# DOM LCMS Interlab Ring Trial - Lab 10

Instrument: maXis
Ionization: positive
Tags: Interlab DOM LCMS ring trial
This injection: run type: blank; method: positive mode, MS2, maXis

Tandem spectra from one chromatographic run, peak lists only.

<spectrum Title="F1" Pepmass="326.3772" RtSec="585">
<m_z>186.2214 326.3777</m_z>
<intensity>0.349 1.000</intensity>
</spectrum>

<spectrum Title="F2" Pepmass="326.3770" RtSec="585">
<m_z>186.2206 326.3778</m_z>
<intensity>0.534 1.000</intensity>
</spectrum>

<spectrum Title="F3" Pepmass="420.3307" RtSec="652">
<m_z>171.1379 172.1413 251.0446 286.2287</m_z>
<intensity>1.000 0.109 0.131 0.055</intensity>
</spectrum>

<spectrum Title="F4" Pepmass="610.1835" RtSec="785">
<m_z>149.0441 162.9990 167.0541 221.0843 225.0418 239.0945 240.0933 281.0502 285.0096 286.0076 299.0623 300.0626 355.0695 356.0714 357.0649 373.0829 415.0416 418.9933</m_z>
<intensity>0.084 0.070 0.123 0.091 0.079 0.381 0.084 0.106 0.221 0.083 0.192 0.089 1.000 0.301 0.092 0.101 0.065 0.185</intensity>
</spectrum>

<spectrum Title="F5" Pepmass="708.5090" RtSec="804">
<m_z>145.9580 495.2660 496.2670 551.3281 552.3284 607.3902 608.3881 663.4526 664.4532</m_z>
<intensity>0.040 0.189 0.072 0.698 0.090 1.000 0.260 0.725 0.312</intensity>
</spectrum>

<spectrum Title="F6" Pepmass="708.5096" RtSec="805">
<m_z>162.9961 495.2639 496.2680 551.3271 552.3302 607.3893 608.3933 663.4512 664.4553 665.4588</m_z>
<intensity>0.026 0.308 0.035 0.568 0.177 1.000 0.409 0.686 0.341 0.062</intensity>
</spectrum>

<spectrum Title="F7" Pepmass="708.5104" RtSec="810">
<m_z>162.9982 495.2651 496.2665 551.3259 552.3300 553.3338 607.3896 608.3925 609.3942 663.4510 664.4546 665.4587</m_z>
<intensity>0.076 0.219 0.069 0.631 0.219 0.052 1.000 0.404 0.063 0.983 0.468 0.053</intensity>
</spectrum>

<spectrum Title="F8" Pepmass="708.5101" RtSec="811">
<m_z>278.9152 495.2648 496.2626 551.3272 552.3350 607.3888 608.3932 663.4504 664.4547</m_z>
<intensity>0.055 0.215 0.058 0.542 0.138 1.000 0.318 0.733 0.212</intensity>
</spectrum>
